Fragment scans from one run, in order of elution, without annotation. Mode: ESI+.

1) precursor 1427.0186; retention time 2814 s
M/Z	664.5092	704.5361	705.5491	706.6489	707.6287	720.4943	721.4981	722.5205	723.6587	726.5297	1075.3492	1076.5099	1368.0730	1409.0773
RA	1818	2277	2559	970	1564	2883	10000	8262	2759	2837	4338	1372	2332	1321

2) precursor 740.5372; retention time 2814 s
M/Z	184.0212	364.2668	377.3220	457.1455	490.0074	551.5006	557.5334	571.4728	599.5005	604.5908	617.5759	681.3468	683.5986	722.5242
RA	4756	824	1632	414	304	299	313	895	10000	474	1615	2382	304	4082

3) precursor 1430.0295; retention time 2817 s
M/Z	543.5273	667.5136	701.5814	702.5682	704.6572	718.6351	726.5183	727.5094	728.5232	729.6211	742.6630	743.5881	911.6298	912.5896
RA	1370	1729	3611	3643	1570	1074	10000	477	5181	3789	553	600	5522	5186

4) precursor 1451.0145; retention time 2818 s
M/Z	704.6447	705.6475	720.2200	721.7194	722.5490	730.6022	734.5482	745.6887	746.6692	747.6699	881.6768	882.5751	1392.2037	1433.3503
RA	1392	1633	2256	1235	3459	1137	1058	2235	10000	2744	1362	2399	1809	1261

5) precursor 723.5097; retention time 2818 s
M/Z	104.1065	146.9806	184.0719	185.0756	186.0758	187.0800	291.3055	321.2344	450.2937	476.3125	500.4721	521.4452	540.4710	664.4636
RA	167	1633	7573	1499	609	133	139	148	438	378	328	174	10000	1855

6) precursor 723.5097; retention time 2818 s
M/Z	184.0235	184.9849	186.1250	450.3419	476.4327	478.3865	540.5536	596.6605	609.3845	663.6284	664.5146	665.4047	705.4281	706.5490
RA	1405	446	184	191	255	123	564	312	422	142	10000	267	1416	124

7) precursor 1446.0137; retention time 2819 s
M/Z	678.6255	679.5088	704.6409	716.4852	718.5848	729.7368	733.6814	741.6110	742.5410	743.3224	754.7845	756.7136	887.8087	925.5367
RA	475	993	6968	1171	2288	803	657	596	10000	613	1235	1131	722	637

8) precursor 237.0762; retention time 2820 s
M/Z	116.9675	134.9779	152.9882	195.0349	223.0623	237.0779
RA	2228	238	75	2827	337	10000

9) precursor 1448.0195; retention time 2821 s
M/Z	704.5646	705.5098	706.6396	719.5465	720.5016	721.1206	728.4425	729.4330	730.5594	742.5609	743.5944	744.6678	911.6576	1389.0925
RA	4709	3259	2625	2102	5791	840	3496	1088	2683	1968	1929	10000	818	1205

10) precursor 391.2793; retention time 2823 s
M/Z	71.0717	113.0508	148.9855	167.0372	205.1607	233.1750	251.1418	260.1276	261.1120	279.1844	279.9023	333.2080	373.3499	374.2745
RA	1427	3540	9673	1862	194	173	224	305	2399	10000	307	167	992	210

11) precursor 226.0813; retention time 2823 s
M/Z	124.0902	125.1229	152.1104	153.1075	157.1712	167.1662	169.0528	182.2123	183.2252	184.1100	191.1223	192.2079	208.1761	209.1536
RA	1052	710	1069	2123	692	1622	1326	3010	921	1664	765	1790	10000	4153

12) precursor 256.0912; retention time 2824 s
M/Z	104.0795	152.0893	156.1296	157.0023	184.1164	196.0933	214.1617	220.1261	221.1023	225.9935	237.1822	238.1869	239.0710	247.2096
RA	9673	588	505	417	1635	1603	1002	435	668	493	448	10000	1741	612

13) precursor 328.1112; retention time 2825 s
M/Z	184.0121	251.1388	252.0247	253.0527	257.3050	258.0455	265.0843	266.0100	267.1379	268.1067	284.0902	292.1667	310.1373	311.1738
RA	4553	512	632	1569	580	5386	564	790	731	558	643	649	10000	2898

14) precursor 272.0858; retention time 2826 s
M/Z	121.0631	144.1530	159.2078	197.0641	201.1093	202.1193	212.1151	225.9680	227.0520	231.0147	237.2445	254.1751	255.0572	255.8105
RA	1014	573	670	893	544	882	922	1912	1417	649	577	3394	10000	631

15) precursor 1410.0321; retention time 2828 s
M/Z	704.5317	705.5373	706.5390	707.4492	718.5031	719.5507	720.5304	789.7321	790.5952	791.7229	887.6069	888.5905	889.5775	1350.8970
RA	6201	10000	6641	138	775	1282	942	101	113	200	310	537	496	459

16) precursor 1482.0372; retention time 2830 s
M/Z	704.5591	705.5393	728.5777	729.5612	742.6051	754.5664	755.5624	769.6193	778.5764	779.5608	792.6014	793.6346	805.6890	1424.0714
RA	7646	7236	7070	8232	1543	9087	8999	1292	9004	10000	1411	1869	1405	1808

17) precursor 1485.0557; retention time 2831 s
M/Z	704.6013	705.5906	706.6073	718.6531	719.6633	729.6107	730.5715	755.6343	756.5578	779.7288	780.5845	781.5825	795.6193	1426.1021
RA	6157	6650	1304	1078	1017	1748	1479	1683	1489	1984	9458	10000	1521	1178

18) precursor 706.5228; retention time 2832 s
M/Z	184.0197	185.0037	186.0135
RA	10000	2856	1095

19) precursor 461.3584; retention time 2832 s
M/Z	99.0775	113.1384	141.0696	149.0611	155.1160	167.0340	275.2256	289.0678	289.9709	301.6813	303.0731	307.1433	307.9643	321.1949
RA	3792	310	6484	974	5029	342	110	10000	192	199	7837	3406	110	2808

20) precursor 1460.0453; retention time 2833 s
M/Z	704.5868	705.5323	706.6196	719.6251	728.5500	729.6678	730.5736	731.5374	732.5537	754.5687	755.5444	756.5671	769.6249	1401.0730
RA	5933	7617	4099	1234	1238	1622	2338	1682	1292	6021	10000	6460	1302	1493

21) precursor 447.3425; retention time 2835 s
M/Z	85.1140	99.1215	141.0699	141.9115	148.9654	289.2133	289.9208	307.1361	405.4581	429.3427
RA	1660	1436	6362	102	1329	10000	109	2668	232	348

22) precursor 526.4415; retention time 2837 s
M/Z	229.0835	229.8493	247.1846	263.1795	337.2126	385.2555	491.3845	492.3030	508.3597	509.3989	510.2878
RA	10000	195	222	898	5977	279	8267	237	408	4575	171

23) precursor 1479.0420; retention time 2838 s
M/Z	704.5839	705.6423	718.4915	719.6150	725.6136	729.4587	751.7865	774.6492	775.5453	789.7318	957.9014	961.6195	987.3979	1420.1010
RA	4961	5620	638	2148	731	554	1135	10000	5244	2230	680	1027	470	818

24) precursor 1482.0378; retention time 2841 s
M/Z	678.6506	704.5603	728.5254	742.5880	754.5376	755.4180	768.6036	778.5008	804.6628	818.6062	839.6381	911.7229	937.6541	1423.0520
RA	302	791	8813	1300	10000	352	1256	942	392	132	164	432	670	478

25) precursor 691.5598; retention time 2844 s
M/Z	104.1061	124.9987	184.0720	185.0755	186.0762	522.4534
RA	101	121	10000	2732	1256	103

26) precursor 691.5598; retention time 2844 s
M/Z	184.0129	185.0226	185.9931	521.4557	522.4691	567.4478	632.3610	633.3438	673.5699	674.4632
RA	10000	2866	1290	124	1437	264	319	268	1742	472

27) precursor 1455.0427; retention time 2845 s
M/Z	700.4224	701.5426	705.3115	715.6358	728.6847	750.7501	751.5323	754.5728	755.5796	768.5804	777.5782	878.4879	937.5925	1395.9883
RA	516	4751	255	428	328	351	1108	8252	344	1614	308	566	10000	319

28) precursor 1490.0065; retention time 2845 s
M/Z	704.6437	728.5386	730.5331	734.7029	735.5715	736.6218	754.6383	755.6220	756.6260	760.6882	762.6882	767.5807	784.7953	786.7156
RA	4614	1906	4202	1912	10000	9287	7036	8818	6401	6270	3276	3420	1857	6650

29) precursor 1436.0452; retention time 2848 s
M/Z	704.5625	705.5567	706.5335	707.5300	718.5244	719.5709	729.5990	730.5992	731.6024	732.5978	744.6077	745.6238	746.7397	1377.0238
RA	6665	10000	6401	906	922	1674	909	5908	9268	7437	834	1224	1227	978

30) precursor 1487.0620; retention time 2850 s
M/Z	730.5171	731.5422	732.5426	733.5861	745.6147	746.5962	754.5078	755.5303	756.5347	757.5476	770.5961	781.5813	782.6298	1427.9506
RA	4023	6826	8979	4395	1010	1266	5034	10000	9204	4177	1078	1070	1410	1681

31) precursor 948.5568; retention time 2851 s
M/Z	346.3300	374.1379	478.4310	503.3537	603.7434	606.5300	664.3553	754.6467	772.6873	798.5487	826.8114	887.7775	890.1329	930.7771
RA	1405	1407	1034	1012	1158	1335	1095	10000	1243	1016	1344	1392	1292	3936

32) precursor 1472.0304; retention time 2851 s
M/Z	692.5911	705.6174	706.6034	717.7484	718.5961	730.5236	742.6554	754.6060	755.5565	756.6179	767.5989	768.6279	780.6123	1413.1343
RA	3428	2177	2206	2686	4570	5107	4688	10000	3530	2886	2585	5474	4045	2411

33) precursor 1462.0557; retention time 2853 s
M/Z	98.9838	124.9991	184.0721	185.0757	186.0764	198.0881
RA	356	1011	10000	1661	630	109

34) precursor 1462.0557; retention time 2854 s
M/Z	704.5312	705.5593	706.5184	707.5629	708.5208	730.6072	731.5520	732.5654	754.5527	755.5443	756.5868	757.5707	758.5470	1403.0750
RA	2761	5376	8013	5972	3535	6509	9712	6968	4385	7539	10000	6934	2861	2299

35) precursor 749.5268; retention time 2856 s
M/Z	183.9931	184.9511	313.2632	364.4315	388.3746	389.3628	479.4006	497.2784	577.5059	608.4319	618.4100	690.4473	691.5305	731.5707
RA	10000	938	931	1017	1095	2644	747	1504	3271	1105	684	2520	5957	5557

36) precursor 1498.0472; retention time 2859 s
M/Z	730.6459	742.6805	743.5901	744.6187	754.6814	755.6865	756.5353	768.6656	793.6532	794.6841	804.6943	805.6353	806.6729	1439.1715
RA	3882	3882	9819	10000	5659	9058	7822	2358	4768	4907	2166	3005	7725	3162

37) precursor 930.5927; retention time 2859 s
M/Z	332.0280	360.1695	456.0395	469.4503	470.3058	483.4329	484.2884	690.4050	715.4055	736.6508	805.7219	870.6865	905.2103	912.8425
RA	1836	2346	1779	4094	2134	3618	3298	1626	2668	3098	2527	3313	2321	10000

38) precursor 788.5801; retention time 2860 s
M/Z	184.0132	185.0324	577.5087	601.5858	602.6094	603.5277	604.5157	608.5789	647.5291	728.5522	729.4719	730.5455	732.4869	770.5081
RA	6943	300	698	405	624	10000	184	287	2822	229	355	2668	293	873

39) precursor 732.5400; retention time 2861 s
M/Z	184.0000	184.9985	186.0067
RA	10000	3245	1141

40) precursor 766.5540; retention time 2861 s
M/Z	184.0363	196.0988	528.4725	577.5923	579.6786	581.4886	597.6583	625.5692	643.5474	707.5017	708.3895	723.5942	748.7872	749.6162
RA	10000	1062	850	833	578	1490	1027	3796	612	544	464	540	948	372

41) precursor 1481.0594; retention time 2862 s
M/Z	448.3352	714.5903	726.5756	727.5814	751.0397	754.5657	755.5573	768.6768	777.1229	805.7714	933.9420	937.6272	938.7855	963.6534
RA	1681	2048	1643	10000	2017	4539	1653	3701	2020	1882	2600	3586	2375	3413

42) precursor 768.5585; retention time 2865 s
M/Z	183.9821	184.9767	198.0432	310.2538	361.2703	364.2484	384.3167	405.3770	408.2086	551.5003	627.5416	644.4477	709.4351	750.5532
RA	10000	389	1350	368	645	592	323	452	411	3000	2115	443	2230	506

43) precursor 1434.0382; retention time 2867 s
M/Z	679.6342	703.8997	704.5256	705.5095	718.5272	730.5432	731.5758	744.5276	755.5027	756.5739	815.7408	887.5431	913.6653	1374.9883
RA	126	259	8418	204	1268	10000	238	1234	144	154	142	473	445	662

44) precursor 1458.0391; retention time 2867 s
M/Z	704.5450	718.5725	728.5518	729.5442	730.5615	742.5693	744.6660	754.5655	768.6095	780.6809	887.5492	911.5720	937.7319	1399.1066
RA	8813	870	4414	269	5239	864	818	10000	1371	319	411	298	865	897

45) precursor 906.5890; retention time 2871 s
M/Z	355.1684	356.0839	359.9952	429.0700	577.3529	578.4784	609.6163	610.5181	639.5368	646.7612	848.5497	862.8535	888.5505	889.7191
RA	1685	1500	2296	5562	1715	2649	3767	2318	2695	3525	6318	2739	10000	2605

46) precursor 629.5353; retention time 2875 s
M/Z	175.1422	203.1936	204.1845	242.2752	269.2238	270.2666	271.2650	341.2808	342.2863	343.2627	344.1798	395.4222	396.3919	397.2807
RA	130	215	223	111	512	624	340	5117	10000	7231	361	109	294	122

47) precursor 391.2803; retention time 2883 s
M/Z	113.0518	148.9906	166.9996	233.0146	260.1691	261.1774	279.1053	279.8542	307.2802	331.3413	348.2387	371.2878	373.1995	374.2745
RA	3442	10000	1852	145	193	2162	9326	348	124	181	136	121	698	171

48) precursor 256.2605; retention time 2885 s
M/Z	58.0055	110.1258	111.1261	137.0148	140.0840	172.1472	174.0289	182.0971	183.1015	195.1772	196.2004	220.2048	238.2112	239.2066
RA	1283	1464	1210	991	1685	883	991	1144	861	816	2695	3916	10000	6411

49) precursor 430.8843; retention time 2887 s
M/Z	163.1288	164.1254	165.0455	166.0366	205.0828	206.0770	219.1538	220.1477	318.3333	320.8580	402.2629	403.3147	412.3657	413.3262
RA	1763	1287	10000	5752	2162	1760	677	705	653	1046	3542	638	4177	808

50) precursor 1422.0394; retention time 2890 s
M/Z	692.5277	706.5118	730.5319	731.4536	744.6055	777.5426	815.7054	875.6003	913.6086	1363.0510
RA	8599	1136	10000	421	1370	101	161	532	594	675

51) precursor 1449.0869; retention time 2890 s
M/Z	701.5989	718.5558	719.5744	720.4613	730.5392	731.3976	732.4792	733.5950	744.5554	833.7467	854.5765	902.6442	913.5970	1390.1024
RA	181	198	5132	155	10000	326	121	345	643	190	115	133	3672	217

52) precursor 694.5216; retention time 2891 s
M/Z	104.1064	124.9992	184.0722	185.0757	186.0764
RA	100	322	10000	2708	1209

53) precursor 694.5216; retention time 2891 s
M/Z	183.9839	184.9893	185.9566	336.1612	359.2006	570.5319	676.4880
RA	10000	2979	1186	1853	701	285	361

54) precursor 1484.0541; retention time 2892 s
M/Z	704.5496	718.6250	730.5036	731.2887	744.5629	754.5123	755.2940	768.5220	780.5309	794.6492	854.5331	913.6771	937.6010	1425.0715
RA	2303	355	9053	250	1323	10000	537	1504	3079	412	203	668	577	710

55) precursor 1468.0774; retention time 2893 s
M/Z	692.6726	714.9492	716.4752	730.5664	734.7214	736.8264	738.4677	744.6399	752.6094	754.6938	764.6752	776.6052	913.7133	1409.3918
RA	436	504	421	6655	707	437	10000	1470	2269	379	789	802	1113	662

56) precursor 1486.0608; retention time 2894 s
M/Z	704.5857	705.6216	706.5919	730.5586	731.5523	732.5273	754.5477	755.5642	756.5588	769.5627	780.5696	781.6951	782.6087	1427.1082
RA	2119	1951	1047	4812	8872	4060	4824	10000	6484	1335	2081	3242	1984	1273

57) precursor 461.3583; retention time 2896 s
M/Z	85.0553	99.0817	113.1475	141.0355	148.9442	155.1478	167.0707	289.0423	303.0756	307.1091	321.1722	355.9458	357.1281	443.3450
RA	2087	2595	838	5981	829	5161	135	10000	8770	1796	1243	156	348	215

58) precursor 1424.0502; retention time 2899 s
M/Z	692.5557	693.5549	694.5360	704.5083	705.5585	706.5739	707.5513	719.6732	720.5933	730.5249	731.5608	732.5560	745.6120	1365.0443
RA	5249	8848	4612	1537	2268	847	1273	1090	1503	5444	10000	6675	1570	844

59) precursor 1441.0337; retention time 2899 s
M/Z	662.6094	676.4467	704.6226	712.5518	720.6349	721.6964	722.6201	730.6687	738.6302	748.6581	750.6333	780.6971	963.7739	1189.0298
RA	4360	1404	1858	1587	1139	1173	1098	1523	2715	790	1226	10000	735	1155

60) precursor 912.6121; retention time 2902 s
M/Z	285.2033	341.3080	608.3976	646.3394	650.5400	651.5840	652.6228	653.5575	718.5796	727.5449	853.7153	854.6636	894.6255	895.8075
RA	279	181	234	249	444	781	2034	671	333	10000	209	1597	733	474

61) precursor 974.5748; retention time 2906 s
M/Z	627.6729	653.8419	675.2104	682.8584	720.6804	748.5609	780.5184	806.8148	812.6981	846.7902	914.5181	916.7090	948.1598	956.7023
RA	10000	1626	1033	1199	1426	1595	5762	1086	1278	1293	1632	2581	1266	5239

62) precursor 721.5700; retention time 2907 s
M/Z	104.1065	124.9992	184.0721	185.0757	186.0763
RA	154	335	10000	2527	1078

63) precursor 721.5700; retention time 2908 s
M/Z	184.0303	185.0387	186.0146	703.6184
RA	10000	3213	1570	2847

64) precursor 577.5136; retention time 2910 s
M/Z	123.1011	135.0343	137.0871	149.1934	151.1102	237.1984	239.1656	247.2118	265.2015	267.2781	321.2961	503.5543	521.5761	577.5085
RA	421	566	243	385	381	377	1825	913	5010	242	977	1230	246	10000

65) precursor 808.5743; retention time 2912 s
M/Z	184.0074	184.9678	185.9593	262.0256	482.4816	537.3510	621.4046	623.5097	649.4581	650.4328	666.5254	667.5372	710.6147	790.5549
RA	10000	1539	502	471	352	351	662	1641	1042	2214	390	1058	311	1344

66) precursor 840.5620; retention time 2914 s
M/Z	184.0575	544.4313	570.4604	627.6337	629.6332	651.6471	652.6900	653.5632	654.5376	655.5487	656.6309	671.6401	782.6973	822.5200
RA	701	204	221	296	322	196	441	2712	2495	10000	316	1172	530	827

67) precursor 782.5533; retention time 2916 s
M/Z	184.0666	185.0529	186.0059
RA	10000	2532	1046

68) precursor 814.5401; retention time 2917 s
M/Z	184.0009	185.0058	342.3072	627.5730	628.5848	629.5590	630.4730	715.6244	716.6270	795.6340	796.6453
RA	2139	103	132	1265	2007	10000	306	112	138	170	163

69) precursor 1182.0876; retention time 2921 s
M/Z	502.5500	573.1283	597.6207	601.1320	679.6702	701.1191	725.6017	730.5800	744.7975	914.5741	928.8231	1011.0635	1118.7383	1165.0833
RA	826	2820	781	4170	932	2423	1125	1030	1021	1421	1375	1449	1173	10000

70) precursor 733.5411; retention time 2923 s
M/Z	124.9990	184.0720	185.0755	186.0763	187.0799
RA	318	10000	3157	2258	350

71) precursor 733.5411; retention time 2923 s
M/Z	184.0256	185.0420	186.0455	187.0530	497.3404	715.6772
RA	10000	4021	2301	375	106	291

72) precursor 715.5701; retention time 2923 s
M/Z	184.0107	572.5448	573.6333	574.5138	656.4883	697.5638
RA	10000	297	147	1060	350	1068

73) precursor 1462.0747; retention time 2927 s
M/Z	705.5563	706.5444	730.5669	731.5636	732.5481	744.5869	745.5532	746.5461	756.5787	757.6722	758.6740	914.6107	915.6152	1403.0918
RA	326	353	6104	10000	5786	774	1301	823	331	426	298	531	415	524

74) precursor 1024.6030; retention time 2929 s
M/Z	264.2546	520.5395	521.2335	538.5670	682.6186	773.6042	796.5544	830.5669	842.6561	844.6705	861.7526	883.8212	980.8702	1006.7065
RA	853	6899	753	756	867	629	620	6064	1243	1736	775	760	742	10000

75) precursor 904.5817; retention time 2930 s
M/Z	294.3606	304.0347	606.0520	626.8846	627.5488	644.7434	721.7604	757.3152	779.5145	816.2302	844.5762	868.3485	886.8700	887.6578
RA	1257	2292	1403	2063	2852	10000	2239	1350	2213	1290	4492	1613	4607	1332

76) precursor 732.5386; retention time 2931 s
M/Z	184.0209	184.9958	185.9969
RA	10000	2683	1222

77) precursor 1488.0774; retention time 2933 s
M/Z	730.5475	731.5612	732.5356	744.6543	745.5698	746.6347	756.5560	757.5579	758.5430	770.6131	771.5985	772.6257	914.6400	1428.9946
RA	5054	8770	4241	704	1247	694	5435	10000	5986	657	1100	608	406	928

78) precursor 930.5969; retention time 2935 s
M/Z	625.7292	637.3715	653.7270	670.6595	672.7390	686.3752	745.7380	828.7994	856.8160	871.7218	872.5891	912.8846	913.6023	915.9758
RA	2905	4150	6582	4619	3357	3721	3674	4082	4199	4624	5117	10000	6265	4648

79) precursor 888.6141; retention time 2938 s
M/Z	341.3790	344.2012	584.4037	627.5356	628.6074	629.5798	635.4031	703.6583	704.6094	706.3921	791.7003	830.6660	831.6443	871.5673
RA	352	161	196	822	1038	4487	215	1261	10000	145	400	314	3931	393

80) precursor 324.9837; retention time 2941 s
M/Z	112.1020	151.1437	153.1763	181.8625	210.0818	213.1200	221.7473	233.2117	239.2959	267.1059	278.2981	296.2028	307.1805	308.0205
RA	880	2047	1454	630	739	1586	1365	2205	918	668	820	836	10000	972

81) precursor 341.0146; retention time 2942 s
M/Z	81.0853	83.1144	85.0955	95.1016	123.1408	137.1835	165.1666	249.3058	265.2593	267.1936	285.2542	323.3103	324.9261	325.9850
RA	558	684	462	1366	736	647	352	1041	378	2473	3667	906	10000	6753

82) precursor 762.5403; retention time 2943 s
M/Z	183.9900	550.3184	577.5042	578.1556	621.4837	622.2760	744.6262
RA	3337	296	4243	159	10000	342	167

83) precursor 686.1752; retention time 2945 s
M/Z	146.9811	184.0720	223.0620	225.0409	281.0491	285.0077	299.0595	341.0157	355.0675	359.0249	371.0982	429.0854	481.4554	627.4264
RA	423	2192	4050	1423	1710	2739	3586	430	10000	1403	447	978	587	340

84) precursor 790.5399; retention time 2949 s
M/Z	184.0681	603.6111	604.6533	605.5688	606.2296	618.6507	621.5512	647.5883	648.5873	649.5432	732.6500	772.5609
RA	652	1249	1740	10000	319	280	170	172	202	2734	117	182

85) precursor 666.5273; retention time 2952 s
M/Z	104.1065	124.9993	184.0720	185.0756	186.0763
RA	134	294	10000	2964	1379

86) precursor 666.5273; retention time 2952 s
M/Z	184.0033	184.9865	185.9839	621.3407	648.5053
RA	10000	3252	1437	187	160

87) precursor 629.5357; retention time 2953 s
M/Z	203.1540	204.1295	269.2499	270.1674	271.1596	341.2877	342.2802	343.2790	344.2205	345.1966	347.3177	396.3411	397.3351	611.4758
RA	328	357	499	550	345	5078	10000	5176	271	194	143	192	190	313

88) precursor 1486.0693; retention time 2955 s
M/Z	705.6506	706.5554	730.5212	731.5032	744.5985	755.5907	756.5837	757.3191	770.6799	780.6888	781.5648	913.6333	939.5930	1427.1252
RA	148	176	9248	175	1010	153	10000	436	1335	131	119	596	859	403

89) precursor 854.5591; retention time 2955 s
M/Z	184.0322	184.8618	341.4094	476.4137	526.5265	568.4639	651.6917	669.6005	671.6353	749.6626	767.6180	794.6824	795.6088	836.6799
RA	10000	223	236	302	255	310	257	3477	236	215	316	861	1428	1525

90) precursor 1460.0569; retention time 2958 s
M/Z	704.5331	718.6186	730.5298	731.4136	744.5861	756.5442	770.5642	781.5995	815.6592	887.7151	913.5280	939.7335	1401.0032
RA	1833	331	10000	224	1407	2688	393	100	108	100	606	157	505

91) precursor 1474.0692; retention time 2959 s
M/Z	692.5604	693.4929	718.5479	719.4904	732.5679	756.5635	757.6202	770.6042	781.5824	782.6321	803.6278	901.5533	939.6188	1415.1316
RA	197	269	8989	232	1133	10000	119	1300	266	193	135	480	475	571

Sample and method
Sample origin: Mus musculus
Study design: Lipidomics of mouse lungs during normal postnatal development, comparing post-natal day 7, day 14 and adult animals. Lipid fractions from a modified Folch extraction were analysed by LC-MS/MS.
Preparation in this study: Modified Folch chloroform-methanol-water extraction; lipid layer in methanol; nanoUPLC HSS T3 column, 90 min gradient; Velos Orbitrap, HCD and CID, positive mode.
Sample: strain: C57BL/6J; material: lung; method: LC-MS/MS lipidomics, HSS T3 column, Velos Orbitrap, positive mode
Dataset: Lipidomics reveals dramatic lipid compositional changes in the maturing postnatal lung
Tags: lipidomics, metabolomics, lung, development, proteomics
Repository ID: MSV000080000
